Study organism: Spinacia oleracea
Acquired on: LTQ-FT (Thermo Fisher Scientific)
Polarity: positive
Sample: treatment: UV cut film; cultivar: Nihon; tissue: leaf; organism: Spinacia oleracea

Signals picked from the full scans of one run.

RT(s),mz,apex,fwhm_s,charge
1404,677.355,1.4e4,8,-
1404,394.891,1.4e4,36,-
1404,627.287,1.2e4,6,-
1404,640.786,1.2e4,8,-
1404,368.565,8.2e3,19,-
1406,987.483,1.7e4,8,-
1406,1003.479,1.5e4,8,-
1406,1166.563,1.4e4,8,-
1406,309.998,1.3e4,38,-
1406,249.206,8.7e3,38,-
1408,484.186,2.0e4,8,-
1408,1043.495,1.8e4,10,2
1408,665.284,1.2e4,8,-
1408,1168.547,8.8e3,8,-
1410,933.312,2.2e4,8,-
1410,691.068,2.0e4,17,-
1410,614.284,1.9e4,16,-
1410,552.856,1.6e4,16,-
1410,789.791,1.5e4,19,-
1410,394.899,1.4e4,14,-
1410,502.597,1.2e4,14,-
1410,1075.433,1.2e4,8,-
1412,266.233,8.7e3,20,-
1412,826.306,8.4e3,13,-
1414,622.214,2.4e4,13,1
1414,626.246,2.4e4,9,1
1414,460.712,1.2e4,26,-
1415,839.372,2.3e4,13,1
1417,425.267,1.5e4,32,-
1417,841.352,8.1e3,9,-
1419,469.354,1.2e4,20,1
1421,1124.685,1.8e4,59,-
1421,1139.657,1.3e4,44,-
1422,552.833,1.6e4,15,-
1422,785.381,1.5e4,7,-
1422,921.371,1.1e4,11,-
1422,460.690,9.8e3,7,-
1424,509.130,2.3e4,7,-
1424,827.408,1.0e4,9,-
1424,394.886,9.6e3,25,-
